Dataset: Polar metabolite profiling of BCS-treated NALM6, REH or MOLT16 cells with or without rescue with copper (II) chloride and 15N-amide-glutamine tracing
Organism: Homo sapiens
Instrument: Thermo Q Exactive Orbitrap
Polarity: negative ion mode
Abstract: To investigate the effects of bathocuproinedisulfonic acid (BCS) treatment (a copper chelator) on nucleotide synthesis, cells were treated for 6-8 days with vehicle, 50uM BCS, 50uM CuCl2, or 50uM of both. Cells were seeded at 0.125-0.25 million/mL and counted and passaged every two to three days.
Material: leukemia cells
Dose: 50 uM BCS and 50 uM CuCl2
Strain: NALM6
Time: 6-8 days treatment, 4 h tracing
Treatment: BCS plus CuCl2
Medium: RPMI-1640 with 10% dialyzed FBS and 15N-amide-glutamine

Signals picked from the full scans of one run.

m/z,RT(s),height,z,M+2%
327.048,569,1.7e5,-,-
146.060,569,1.5e6,-,-
86.001,569,1.2e6,-,-
143.000,569,9.5e5,-,-
124.009,569,9.4e5,-,-
176.021,569,8.8e5,-,-
124.000,569,7.3e5,-,-
345.058,569,6.1e5,1,-
146.019,569,4.1e5,-,-
136.042,569,3.5e5,-,-
263.041,569,2.6e5,-,-
233.982,569,2.3e5,-,-
533.060,569,2.1e5,-,-
364.991,571,2.2e6,1,8
229.987,571,1.6e6,-,-
276.988,571,1.4e6,-,-
426.938,571,1.1e6,1,13
275.980,571,6.3e5,-,-
273.977,571,5.9e5,-,-
303.975,571,5.6e5,-,-
274.001,571,5.1e5,-,-
461.075,571,4.3e5,1,-
261.981,571,3.6e5,-,-
380.986,571,3.3e5,-,-
592.980,571,3.0e5,-,-
539.026,571,3.0e5,-,-
362.993,571,2.4e5,-,-
541.024,571,2.1e5,-,-
231.990,571,2.0e5,-,-
157.016,571,8.7e5,-,-
292.068,571,5.8e5,-,-
254.992,571,4.7e5,-,-
245.031,571,4.4e5,-,-
291.073,571,3.6e5,-,-
262.077,571,3.6e5,-,-
363.038,571,3.0e5,-,-
390.050,571,2.8e5,-,-
389.034,571,2.8e5,-,-
262.057,571,2.5e5,-,-
381.025,571,2.2e5,-,-
